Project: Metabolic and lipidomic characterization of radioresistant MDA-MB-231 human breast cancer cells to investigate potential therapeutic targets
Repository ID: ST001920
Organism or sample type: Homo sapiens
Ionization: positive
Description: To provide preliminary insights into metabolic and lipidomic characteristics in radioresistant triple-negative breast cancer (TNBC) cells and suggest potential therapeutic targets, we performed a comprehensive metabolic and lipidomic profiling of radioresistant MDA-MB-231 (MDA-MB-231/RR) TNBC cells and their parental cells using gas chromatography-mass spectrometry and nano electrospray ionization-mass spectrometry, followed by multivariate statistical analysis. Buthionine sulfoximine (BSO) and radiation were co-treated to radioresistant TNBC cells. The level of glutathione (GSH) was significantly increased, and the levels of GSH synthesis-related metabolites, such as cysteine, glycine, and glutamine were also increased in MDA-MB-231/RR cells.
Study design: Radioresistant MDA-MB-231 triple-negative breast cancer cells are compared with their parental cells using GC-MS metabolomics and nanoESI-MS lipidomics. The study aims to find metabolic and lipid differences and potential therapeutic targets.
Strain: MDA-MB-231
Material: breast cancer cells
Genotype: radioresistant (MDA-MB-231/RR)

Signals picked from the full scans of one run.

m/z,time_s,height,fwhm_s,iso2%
768.6,112,2.4e4,2,-
685.1,112,2.4e4,2,-
776.5,112,2.4e4,5,-
1039.4,112,2.1e4,13,-
748.5,112,2.1e4,4,-
611.7,112,2.5e4,2,-
783.7,112,2.5e4,5,-
612.4,112,2.2e4,4,-
823.2,112,2.1e4,5,-
759.2,112,3.7e4,6,-
508.6,112,2.9e4,5,-
792.4,112,2.4e4,4,-
643.0,112,2.3e4,4,-
706.6,112,2.3e4,4,-
797.0,112,2.2e4,5,-
585.3,112,3.4e4,6,-
805.0,112,3.4e4,9,-
816.5,112,3.1e4,6,-
684.1,112,2.5e4,4,-
806.4,112,2.4e4,2,-
704.7,112,2.2e4,1,-
748.3,112,2.1e4,4,-
750.4,112,2.1e4,6,-
762.5,113,3.3e4,7,-
806.5,113,2.4e4,1,-
769.5,113,2.2e4,2,-
1037.5,113,1.8e4,1,-
798.8,113,2.6e4,9,-
1009.9,113,2.4e4,1,-
772.6,113,2.0e4,4,-
823.8,113,1.8e4,3,-
532.2,113,3.6e4,5,-
834.4,113,3.0e4,5,-
832.8,113,2.5e4,2,-
606.9,113,2.2e4,4,-
595.9,113,2.1e4,3,-
639.6,113,1.9e4,4,-
813.8,113,1.8e4,5,-
746.0,113,1.8e4,2,-
768.4,113,3.2e4,5,-
703.8,113,2.4e4,4,-
686.8,113,2.4e4,3,-
688.0,113,1.8e4,2,-
583.1,113,1.8e4,3,-
785.6,113,3.2e4,4,-
1169.4,113,2.8e4,2,-
735.5,113,2.2e4,7,-
894.7,113,2.1e4,3,-
597.1,113,1.8e4,2,-
1036.6,113,2.5e4,5,-
703.1,113,2.3e4,4,-
596.9,113,2.0e4,4,-
830.9,113,1.9e4,3,-
590.7,113,1.8e4,8,-
769.3,113,2.3e4,4,-
807.5,113,2.2e4,2,-
805.2,114,2.9e4,7,-
984.7,114,2.9e4,1,-
774.4,114,2.2e4,1,-
897.1,114,2.2e4,10,-
1056.6,114,1.9e4,6,-
704.8,114,1.8e4,1,-
1014.2,114,3.6e4,6,-
1014.3,114,3.6e4,5,-
1036.2,114,3.3e4,8,-
1054.1,114,2.6e4,2,-
578.0,114,2.6e4,3,-
625.0,114,2.2e4,5,-
824.5,114,2.1e4,3,-
1009.1,114,3.7e4,2,-
610.4,114,3.4e4,4,-
773.3,114,2.4e4,6,-
677.4,114,2.0e4,3,-
808.6,114,2.9e4,4,-
799.1,114,2.5e4,10,-
772.6,114,2.5e4,5,-
820.7,114,2.4e4,3,-
822.8,114,2.2e4,7,-
766.1,114,2.0e4,2,-
676.5,114,1.9e4,2,-
752.5,114,1.9e4,1,-
594.3,114,3.0e4,3,-
832.5,114,2.6e4,1,-
704.5,114,2.6e4,10,-
820.9,114,3.1e4,8,-
810.6,114,2.5e4,5,-
730.5,114,2.1e4,4,-
986.4,114,1.9e4,2,-
606.4,115,2.2e4,2,-
805.4,115,2.1e4,4,-
607.5,115,2.1e4,5,-
834.0,115,2.1e4,4,-
986.1,115,2.1e4,4,-
679.9,115,1.9e4,4,-
827.6,115,1.8e4,2,-
918.2,115,1.8e4,1,-
784.4,115,2.9e4,1,-
706.5,115,2.5e4,6,-
1039.3,115,2.2e4,4,-
1070.8,115,1.8e4,1,-
747.6,115,2.4e4,6,-
1015.3,115,2.0e4,5,-
811.5,115,1.9e4,7,-
826.4,115,3.7e4,1,-
1036.1,115,2.7e4,5,-
814.7,115,2.3e4,6,-
1055.7,115,2.2e4,3,-
1031.2,115,2.1e4,1,-
776.2,115,2.0e4,4,-
784.7,115,3.7e4,3,-
734.5,115,3.6e4,3,-
627.5,115,2.3e4,7,-
564.4,115,2.2e4,6,-
897.7,115,2.1e4,2,-
584.8,115,3.1e4,2,-
586.2,115,2.6e4,6,-
609.5,115,2.4e4,4,-
986.1,115,2.1e4,1,-
1041.7,115,2.1e4,2,-
639.1,115,2.0e4,4,-
625.7,115,1.9e4,2,-
825.7,115,1.8e4,2,-
804.8,115,3.2e4,3,-
562.8,115,3.2e4,1,-
794.4,115,2.3e4,4,-
795.5,115,2.2e4,3,-
809.0,115,2.1e4,1,-
508.7,115,3.0e4,4,-
775.4,115,2.5e4,8,-
706.3,115,2.1e4,3,-
1039.1,115,2.0e4,3,-
844.5,116,1.9e4,1,-
704.6,116,2.5e4,1,-
1169.3,116,1.8e4,2,-
775.7,116,2.3e4,8,-
784.2,116,2.2e4,1,-
719.8,116,2.1e4,2,-
1024.7,116,2.0e4,1,-
628.9,116,1.8e4,1,-
747.3,116,1.8e4,1,-
1009.1,116,3.4e4,3,-
721.4,116,2.7e4,4,-
983.3,116,2.1e4,1,-
537.3,116,2.0e4,11,-
814.2,116,1.8e4,6,-
1039.5,116,1.8e4,3,-
611.9,116,2.7e4,4,-
796.4,116,2.0e4,8,-
522.6,116,1.9e4,5,-
830.8,116,2.7e4,1,-
608.4,116,2.6e4,5,-
834.7,116,2.5e4,10,-
823.5,116,2.0e4,6,-
675.9,116,2.0e4,1,-
894.4,116,1.9e4,3,-
622.9,116,2.1e4,9,-
985.3,116,2.7e4,1,-
896.9,116,2.4e4,2,-
595.9,116,2.3e4,1,-
821.6,116,2.0e4,1,-
750.4,116,1.9e4,5,-
824.8,116,1.9e4,1,-
1168.6,117,2.4e4,2,-
1071.8,117,2.1e4,2,-
783.1,117,2.1e4,4,-
771.5,117,2.5e4,2,-
774.3,117,2.1e4,1,-
640.5,117,1.9e4,3,-
677.0,117,1.9e4,8,-
1055.2,117,1.8e4,3,-
734.5,117,3.5e4,4,-
832.4,117,2.5e4,5,-
780.7,117,2.2e4,1,-
504.7,117,1.9e4,2,-
805.0,117,2.3e4,1,-
775.8,117,2.0e4,1,-
790.8,117,2.9e4,5,-
811.1,117,2.1e4,4,-
747.7,117,1.8e4,3,-
733.7,117,3.3e4,1,-
784.6,117,3.0e4,2,-
563.7,117,2.9e4,2,-
641.5,117,2.4e4,8,-
564.3,117,1.9e4,1,-
730.5,117,1.9e4,4,-
806.7,117,1.9e4,2,-
586.2,117,1.8e4,4,-
594.3,117,3.0e4,4,-
792.2,117,2.0e4,1,-
627.7,118,1.9e4,3,-
824.1,118,2.1e4,3,-
485.2,118,1.9e4,2,-
775.6,118,2.3e4,6,-
798.8,118,2.1e4,3,-
932.1,118,2.0e4,1,-
562.5,118,1.8e4,2,-
1000.3,118,1.8e4,1,-
785.8,118,3.6e4,1,-
782.6,118,3.0e4,4,-
896.5,118,3.0e4,2,-
